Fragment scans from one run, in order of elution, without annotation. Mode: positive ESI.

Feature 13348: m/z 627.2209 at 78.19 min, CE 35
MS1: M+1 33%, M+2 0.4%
611.345 3
610.350 19
609.746 6
592.303 7
508.200 4
507.344 4
504.162 4
490.098 49
489.226 24
488.431 7
486.343 6
472.252 8
464.209 4
418.302 3
366.136 11
365.158 6
353.286 4
352.188 100
351.159 93
300.215 4
299.315 4
191.096 2

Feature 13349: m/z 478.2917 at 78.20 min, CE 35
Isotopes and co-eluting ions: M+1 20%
465.493 1
462.273 5
461.235 5
339.338 62
338.337 100
337.302 32

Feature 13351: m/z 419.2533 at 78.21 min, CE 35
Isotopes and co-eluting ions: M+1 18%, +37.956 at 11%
402.263 68
401.287 100
391.246 4
384.371 24
383.307 42
374.329 3
373.347 8
356.389 2
342.251 3
324.260 3
276.205 4
267.219 2
259.269 7
258.247 6
239.079 24
225.057 2
223.159 2
215.258 2
210.144 3
193.194 3
171.082 2
144.054 10

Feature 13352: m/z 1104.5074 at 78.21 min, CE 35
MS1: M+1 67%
1086.426 67
1085.671 49
1040.140 26
965.189 100
938.406 28
936.429 31
859.553 40
844.175 66
778.335 21
761.335 29
660.288 56
651.707 99

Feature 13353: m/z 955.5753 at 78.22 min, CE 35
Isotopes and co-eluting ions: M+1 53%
937.487 6
936.364 20
923.662 5
919.467 4
910.832 5
893.582 7
880.945 5
869.430 3
826.540 5
825.591 29
807.542 9
782.024 3
778.435 4
710.632 3
664.793 6
647.598 11
630.637 6
629.671 5
623.575 3
491.257 3
478.198 100
337.403 62

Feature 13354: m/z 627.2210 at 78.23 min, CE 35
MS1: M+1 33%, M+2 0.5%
611.316 2
610.216 24
592.373 6
508.147 4
507.283 4
504.299 3
503.538 3
490.008 63
489.002 21
486.428 5
485.746 2
472.341 8
471.463 4
464.373 4
418.310 3
366.196 10
365.044 6
352.169 100
351.149 80
300.242 5
299.227 5
297.253 3

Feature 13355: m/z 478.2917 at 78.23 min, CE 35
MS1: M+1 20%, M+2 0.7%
465.324 2
462.339 3
461.256 7
339.356 44
338.360 100
337.326 24

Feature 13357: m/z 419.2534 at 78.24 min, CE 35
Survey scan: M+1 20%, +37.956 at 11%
402.242 64
401.317 100
391.281 4
384.344 21
383.310 37
374.258 3
373.318 7
356.357 3
324.142 3
276.206 3
266.950 3
260.106 2
259.194 8
258.214 4
249.109 2
241.230 2
239.078 18
222.148 3
210.047 3
193.171 3
192.196 3
144.138 9

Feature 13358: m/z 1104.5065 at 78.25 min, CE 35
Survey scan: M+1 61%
1089.427 92
1065.950 71
1046.652 100
942.522 58
780.593 98

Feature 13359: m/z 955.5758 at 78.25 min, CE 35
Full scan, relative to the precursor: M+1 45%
938.467 3
937.316 3
936.508 10
924.842 3
911.718 3
910.838 2
894.692 3
893.931 3
893.209 6
876.577 4
875.540 3
826.542 8
825.467 16
807.493 6
648.910 3
647.512 2
629.502 8
548.525 2
478.214 100
473.679 2
408.265 3
337.374 47

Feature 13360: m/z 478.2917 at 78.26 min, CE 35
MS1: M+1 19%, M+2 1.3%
465.350 1
462.355 3
461.270 5
339.340 51
338.357 100
337.337 22

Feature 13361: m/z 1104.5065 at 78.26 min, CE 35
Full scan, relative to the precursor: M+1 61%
1086.620 100
1026.497 12
1014.873 23
976.882 69
941.989 24
923.731 56
921.476 15
911.225 69
849.356 53
825.519 15
441.383 30
357.271 20

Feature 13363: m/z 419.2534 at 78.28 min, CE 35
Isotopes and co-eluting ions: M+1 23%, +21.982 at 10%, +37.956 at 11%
402.246 66
401.277 100
391.363 4
384.300 22
383.323 36
374.339 4
373.291 7
356.363 2
324.328 2
276.185 4
267.145 2
259.269 8
258.242 5
241.156 3
239.094 22
225.133 3
222.122 3
215.073 3
210.085 4
196.072 3
193.177 2
144.082 9

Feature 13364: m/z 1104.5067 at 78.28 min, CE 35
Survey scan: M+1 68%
1087.921 80
1086.530 17
1061.635 50
993.788 100
984.310 20
982.591 49
980.293 36
957.800 25
938.805 25
865.419 28
656.439 83
639.886 78
624.644 31
516.788 22

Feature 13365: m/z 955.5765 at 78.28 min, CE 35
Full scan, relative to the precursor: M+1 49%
478.213 100
460.339 2
337.332 55

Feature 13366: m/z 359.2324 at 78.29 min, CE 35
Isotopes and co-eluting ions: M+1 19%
343.277 30
342.313 100
332.265 3
331.297 12
325.277 3
324.262 10
317.256 2
315.279 4
314.307 13
306.330 2
300.270 5
299.340 3
296.250 3
283.260 3
282.267 4
277.293 2
276.175 9
259.175 2
258.198 2
184.035 1
167.114 1
150.036 2

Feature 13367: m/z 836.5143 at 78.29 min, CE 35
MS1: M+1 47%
819.391 89
818.485 95
817.574 95
804.387 39
800.574 33
792.604 100
790.557 31
776.376 28
774.534 54
756.567 66
754.871 41
725.513 40
717.108 40
690.521 79
657.821 33
557.865 54
533.195 44
493.810 31
451.018 48
424.450 30
419.223 37
269.118 34

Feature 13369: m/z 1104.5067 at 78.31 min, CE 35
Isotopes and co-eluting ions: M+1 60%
1086.787 87
1071.256 35
1029.498 50
1009.666 57
958.301 38
874.282 26
833.332 21
821.407 56
797.688 100
599.505 32
490.303 45
438.225 38

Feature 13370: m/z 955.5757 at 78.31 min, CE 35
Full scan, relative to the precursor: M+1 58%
826.434 2
478.788 1
478.152 100
460.269 2
337.325 53

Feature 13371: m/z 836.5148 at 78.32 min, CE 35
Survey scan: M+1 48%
819.677 53
818.371 100
817.683 69
800.345 30
775.674 48
761.678 26
748.514 36
683.270 41
639.234 37
631.666 39
604.262 23
598.244 26
565.415 55
491.751 32
482.540 31
460.000 28
451.087 32
419.506 32
399.341 34
394.373 32
358.156 21
337.245 22

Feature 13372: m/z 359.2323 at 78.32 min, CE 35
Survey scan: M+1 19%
343.368 26
342.292 100
331.275 13
325.286 4
324.270 10
317.268 3
315.348 4
314.280 13
313.236 2
306.209 2
301.237 1
300.220 4
299.259 3
296.298 4
283.177 2
282.316 4
277.277 2
276.256 10
259.229 2
217.232 2
187.988 2
150.093 2

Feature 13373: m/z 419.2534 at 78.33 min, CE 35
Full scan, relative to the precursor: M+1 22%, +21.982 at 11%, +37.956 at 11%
403.303 23
402.270 100
401.279 99
391.334 4
385.383 8
384.320 33
383.320 37
374.395 6
373.389 6
324.296 3
277.225 3
276.164 4
260.268 3
259.228 9
258.297 5
240.128 3
239.115 19
225.159 3
222.099 3
210.104 3
193.116 3
144.077 10

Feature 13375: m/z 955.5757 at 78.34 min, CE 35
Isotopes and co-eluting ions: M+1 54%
478.163 100
460.312 2
337.347 54

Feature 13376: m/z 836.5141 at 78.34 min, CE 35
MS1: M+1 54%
821.086 54
818.773 100
817.672 40
808.921 21
804.525 42
792.363 43
786.996 29
775.406 24
774.589 33
765.792 24
762.463 28
759.741 24
733.627 22
707.443 17
699.807 33
693.747 17
593.118 19
453.179 16
411.376 18
347.239 18
297.089 16
248.010 19

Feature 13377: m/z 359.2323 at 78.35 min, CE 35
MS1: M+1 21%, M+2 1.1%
343.313 27
342.310 100
332.342 4
331.341 12
325.335 4
324.273 10
317.321 3
315.345 4
314.314 13
313.382 3
306.318 2
300.263 4
299.261 3
297.263 1
296.282 3
282.346 4
276.263 10
259.298 3
220.213 2
219.200 2
188.178 2
150.067 2

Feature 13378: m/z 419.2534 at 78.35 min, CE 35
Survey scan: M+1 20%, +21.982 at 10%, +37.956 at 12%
403.344 24
402.292 100
401.341 96
391.340 4
385.295 7
384.358 31
383.336 34
374.307 6
373.335 6
366.291 3
276.239 4
260.214 3
259.218 11
258.259 4
240.115 3
239.100 20
225.176 3
210.168 4
196.030 3
193.118 4
171.150 3
144.072 11

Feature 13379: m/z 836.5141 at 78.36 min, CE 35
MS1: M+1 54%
819.653 100
811.946 27
807.021 19
801.786 14
749.540 13
708.194 15
695.708 28
667.174 13
666.108 45
607.625 15
589.012 27
553.564 13
513.043 17
497.401 27
463.354 17
451.472 15
437.469 17
431.763 13
429.311 13
388.446 12
331.368 24
289.361 27

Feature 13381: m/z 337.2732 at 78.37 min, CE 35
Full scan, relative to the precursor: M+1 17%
264.321 27
263.226 100
246.242 15
245.259 62
189.132 37
177.114 18
175.069 62
163.143 54
161.048 67
151.154 18
149.068 54
147.052 65
137.055 33
135.047 53
132.995 57
123.034 49
121.040 65
119.048 45
111.024 15
109.028 59
106.977 38
104.993 37

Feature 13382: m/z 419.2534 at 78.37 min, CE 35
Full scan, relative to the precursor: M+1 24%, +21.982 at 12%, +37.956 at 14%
403.387 21
402.280 100
401.328 90
391.340 3
385.348 7
384.330 32
383.330 34
374.348 6
373.389 6
356.180 2
277.189 2
276.190 5
260.205 4
259.230 10
258.200 4
240.182 4
239.112 19
209.987 4
193.178 4
192.190 4
171.116 2
144.101 10

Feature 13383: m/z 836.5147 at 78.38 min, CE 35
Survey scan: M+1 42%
819.652 100
818.781 52
806.415 63
804.901 24
793.636 31
792.324 17
773.373 31
685.588 21
660.207 15
657.468 18
621.488 20
596.873 16
591.541 16
544.219 15
527.580 15
526.295 18
522.295 14
506.325 16
494.329 15
445.119 15
420.517 38
364.707 14

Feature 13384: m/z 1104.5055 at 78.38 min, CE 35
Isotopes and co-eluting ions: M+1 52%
1097.171 74
1088.620 48
1087.954 29
1045.646 25
1044.314 100
1032.669 22
1027.104 31
975.857 32
793.962 57
775.718 55
738.568 21
657.629 27
589.596 18
364.444 55
350.134 54

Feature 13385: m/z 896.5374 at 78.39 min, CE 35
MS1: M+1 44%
878.062 100
860.671 23
853.972 17
852.738 16
851.935 38
836.298 26
835.318 25
834.382 30
832.127 14
801.686 15
767.782 21
749.628 13
704.590 14
696.377 18
680.346 34
602.383 18
538.566 14
507.691 28
500.345 25
360.960 14
351.321 15
317.171 20

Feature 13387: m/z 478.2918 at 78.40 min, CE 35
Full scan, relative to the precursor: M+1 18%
460.279 4
337.318 100

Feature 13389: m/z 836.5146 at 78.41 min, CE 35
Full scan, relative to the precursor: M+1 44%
820.478 42
819.728 100
818.531 43
806.527 52
805.734 62
804.913 31
788.818 65
775.383 28
716.964 45
657.737 34
617.527 46
593.354 50
589.467 32
569.639 29
493.798 68
463.461 40
451.265 49
441.520 55
440.138 31
432.341 34
367.211 30
248.258 96

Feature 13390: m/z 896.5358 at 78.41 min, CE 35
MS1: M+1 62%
878.778 44
877.903 100
861.576 23
856.055 11
852.819 30
834.410 9
824.357 17
793.136 10
783.586 12
776.523 18
766.511 15
735.736 27
731.465 11
692.370 16
671.174 9
652.190 23
651.446 11
635.344 18
610.122 11
558.619 12
524.399 16
521.346 9

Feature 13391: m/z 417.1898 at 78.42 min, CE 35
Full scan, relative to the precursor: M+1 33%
400.349 90
399.295 92
398.431 27
389.353 90
357.224 17
355.346 25
340.283 23
333.214 58
274.271 23
267.099 21
265.171 23
245.181 23
241.215 27
239.161 100
227.182 22
212.982 24
203.183 33
199.128 16
185.060 16
179.102 18
171.094 17
169.011 34

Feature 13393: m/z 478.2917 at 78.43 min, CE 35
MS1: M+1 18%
460.358 3
337.312 100

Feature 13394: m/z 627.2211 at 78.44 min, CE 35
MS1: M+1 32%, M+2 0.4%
609.318 10
608.559 2
591.271 4
507.237 2
506.390 3
503.165 2
489.176 31
488.525 9
485.172 3
471.312 4
463.348 2
461.324 1
445.345 2
417.361 2
365.178 8
351.235 100
299.240 5
297.041 1
293.129 1
241.163 3

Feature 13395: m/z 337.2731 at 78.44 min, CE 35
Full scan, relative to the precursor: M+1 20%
319.308 18
263.257 100
245.225 55
189.151 31
179.168 14
177.157 13
175.092 54
165.095 14
163.094 45
161.075 57
151.169 23
149.159 45
147.029 53
137.130 24
135.055 47
133.019 55
123.125 40
121.039 61
119.064 30
108.982 55
107.012 30
105.067 28

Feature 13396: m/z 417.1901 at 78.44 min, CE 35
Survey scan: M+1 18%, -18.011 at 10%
400.262 99
399.250 100
389.300 77
371.292 19
357.264 18
355.339 18
340.349 18
333.233 73
329.162 27
319.138 19
281.226 16
274.279 25
245.236 21
239.104 75
231.195 25
227.156 21
203.137 28
179.163 19
171.069 16
168.982 27
161.103 16
152.951 20

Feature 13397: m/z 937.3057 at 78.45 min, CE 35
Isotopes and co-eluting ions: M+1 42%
919.801 48
918.457 100
892.848 52
876.608 38
875.523 75
874.665 55
865.307 39
864.557 76
863.242 78
839.513 59
817.724 45
817.067 82
807.361 41
792.423 54
764.973 41
763.345 45
753.442 68
660.955 60
652.161 51
643.141 43
631.648 46
630.984 51

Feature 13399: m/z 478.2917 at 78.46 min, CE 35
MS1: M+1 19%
460.326 4
337.305 100

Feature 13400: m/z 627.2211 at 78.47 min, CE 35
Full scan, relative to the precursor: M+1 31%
609.272 13
608.561 2
591.486 3
563.358 1
507.177 4
506.067 2
503.169 2
489.181 29
488.531 10
485.270 4
471.182 6
463.339 2
461.230 1
445.288 2
417.285 2
365.116 7
351.151 100
299.169 6
297.199 1
241.191 2
238.989 1

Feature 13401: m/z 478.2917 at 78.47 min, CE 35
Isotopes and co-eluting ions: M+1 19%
461.362 2
460.246 5
338.344 32
337.354 100

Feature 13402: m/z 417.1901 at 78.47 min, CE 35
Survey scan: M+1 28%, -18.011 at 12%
400.392 94
399.294 100
389.309 83
371.286 24
357.261 18
340.222 19
333.106 75
329.183 26
319.247 24
274.299 23
265.113 20
245.098 19
241.197 21
239.084 82
231.135 23
227.121 28
203.178 35
185.128 18
179.182 24
170.951 18
168.962 42
161.034 22

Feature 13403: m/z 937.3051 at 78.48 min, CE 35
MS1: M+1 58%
919.559 68
918.521 84
898.290 81
892.541 100
890.890 39
876.973 88
874.601 44
865.663 46
864.555 79
807.981 42
789.707 39
772.656 50
765.519 42
759.162 64
754.689 43
628.563 41
549.526 47
548.744 39
542.329 38
527.411 48
488.447 41
459.282 39

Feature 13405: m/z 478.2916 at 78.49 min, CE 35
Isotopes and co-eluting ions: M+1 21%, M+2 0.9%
461.296 2
460.257 5
338.319 32
337.382 100

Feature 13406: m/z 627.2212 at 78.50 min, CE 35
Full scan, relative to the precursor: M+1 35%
609.110 18
608.244 1
591.332 5
507.199 3
506.156 3
503.302 2
489.084 44
488.349 3
485.232 5
471.163 5
467.353 1
463.179 3
445.293 2
442.997 1
417.333 1
365.132 10
351.168 100
299.265 5
297.153 1
241.112 3
239.085 1
191.108 1

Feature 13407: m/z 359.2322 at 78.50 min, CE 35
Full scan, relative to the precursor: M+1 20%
342.293 100
341.262 17
331.311 12
324.277 10
323.308 1
317.301 2
314.352 13
313.260 3
306.205 2
300.277 3
299.270 2
296.353 2
282.231 3
276.206 8
259.263 2
258.308 1
254.296 1
240.239 1
219.153 1
188.133 1
172.013 1
150.099 2

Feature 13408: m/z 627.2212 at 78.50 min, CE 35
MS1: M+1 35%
610.399 2
609.225 14
591.391 5
507.217 3
506.511 1
503.128 2
490.189 2
489.083 35
488.455 8
485.456 2
471.174 5
463.318 3
445.197 2
417.338 2
369.100 1
365.148 9
352.237 6
351.147 100
299.060 6
297.132 2
241.202 3
239.095 1

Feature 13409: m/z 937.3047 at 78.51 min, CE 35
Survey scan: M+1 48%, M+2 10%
919.373 100
918.034 70
915.292 53
897.570 43
880.049 63
874.244 79
865.155 43
862.493 57
849.904 56
831.646 42
817.302 45
799.386 55
798.317 76
790.122 41
759.897 39
758.849 42
746.743 71
694.016 37
690.775 42
661.294 46
567.414 45
448.359 53

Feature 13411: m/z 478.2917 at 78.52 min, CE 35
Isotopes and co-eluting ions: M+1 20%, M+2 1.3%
460.280 5
338.307 17
337.324 100

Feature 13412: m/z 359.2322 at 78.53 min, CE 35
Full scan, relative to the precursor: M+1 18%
342.271 100
341.239 17
331.346 11
325.336 1
324.287 10
317.336 2
314.262 11
306.266 2
300.227 4
299.202 3
298.289 1
296.245 4
288.276 1
282.272 4
276.291 8
259.312 2
219.218 1
217.237 1
188.107 2
184.114 1
172.061 1
150.075 1

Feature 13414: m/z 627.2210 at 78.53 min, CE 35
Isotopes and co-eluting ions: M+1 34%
610.343 6
609.205 17
591.384 4
506.923 6
503.175 3
490.194 6
488.966 54
485.197 2
472.347 1
471.277 5
463.422 2
445.209 1
427.397 2
417.138 2
365.258 7
352.240 10
351.128 100
311.272 1
299.096 4
297.253 2
241.204 4
239.192 1

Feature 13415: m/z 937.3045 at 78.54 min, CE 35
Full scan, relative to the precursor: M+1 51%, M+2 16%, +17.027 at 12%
920.483 8
919.529 13
918.824 21
901.469 13
893.524 20
890.581 9
875.207 9
860.306 7
840.378 12
817.101 17
799.175 100
797.894 15
781.221 20
770.936 64
753.339 34
730.203 9
679.629 8
661.227 22
636.261 11
633.265 54
615.452 9
475.500 7

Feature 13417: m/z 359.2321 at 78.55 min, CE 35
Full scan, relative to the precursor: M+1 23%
342.297 100
341.243 19
331.352 13
324.273 10
317.255 3
314.277 13
313.207 3
306.230 1
300.319 5
299.252 2
298.304 1
296.263 3
282.284 4
276.261 8
272.227 1
259.249 2
258.150 1
240.216 1
219.181 1
217.181 1
149.989 2

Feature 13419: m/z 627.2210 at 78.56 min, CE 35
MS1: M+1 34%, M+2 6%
610.453 10
609.326 23
591.286 4
507.048 5
505.923 2
503.137 3
490.216 8
489.052 47
485.221 6
472.317 2
471.279 6
463.198 2
434.138 2
417.217 2
369.307 2
365.206 8
352.169 12
351.199 100
325.030 2
299.271 5
297.210 2
241.178 4

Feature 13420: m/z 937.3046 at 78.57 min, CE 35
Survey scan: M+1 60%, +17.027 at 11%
920.578 10
919.560 28
914.284 12
901.574 51
893.849 22
884.434 9
874.468 11
817.297 18
800.317 19
799.203 100
798.485 12
785.247 10
781.512 31
771.146 30
763.284 10
753.434 11
660.973 22
651.199 15
633.230 73
615.376 9
605.411 17
530.638 9

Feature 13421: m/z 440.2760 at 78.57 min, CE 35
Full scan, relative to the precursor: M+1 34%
423.345 3
422.190 100
409.451 3
408.314 3
407.380 2
404.706 1
399.360 2
394.279 1
393.484 1
379.369 3
338.295 1
299.366 54
266.831 1

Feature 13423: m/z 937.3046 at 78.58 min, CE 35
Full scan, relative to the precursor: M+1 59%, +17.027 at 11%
920.875 13
919.514 39
918.782 19
901.320 14
889.067 10
874.381 9
872.912 11
857.356 17
799.132 100
785.329 10
781.515 39
780.652 18
773.260 13
770.999 65
755.787 13
753.156 33
729.408 10
679.403 13
661.185 53
647.613 9
633.313 53
567.025 12

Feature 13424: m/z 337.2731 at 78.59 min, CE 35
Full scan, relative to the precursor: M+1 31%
320.333 51
319.239 85
245.217 100
189.195 44
179.215 27
177.052 29
175.073 81
165.173 28
163.163 64
161.096 87
151.129 42
149.069 71
147.064 87
137.017 35
135.140 61
133.058 90
123.072 63
121.074 95
119.034 54
109.019 78
107.046 66
105.086 46

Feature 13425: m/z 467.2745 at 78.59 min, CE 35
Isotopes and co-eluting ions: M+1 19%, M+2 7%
450.253 1
449.297 5
435.325 100
418.299 2
417.391 2
403.314 97
386.213 8
338.384 2

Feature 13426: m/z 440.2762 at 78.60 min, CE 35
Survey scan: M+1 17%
423.294 1
422.191 100
393.410 2
381.252 1
379.296 5
338.111 1
299.267 57

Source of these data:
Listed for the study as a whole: Petroselinum crispum, blank sample
Acquired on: LTQ-FT (Thermo Fisher Scientific)
This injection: organism: Petroselinum crispum; treatment: cultivation shelf grown; cultivar: Paramount; tissue: root
Project: LC-MS analysis of parsley
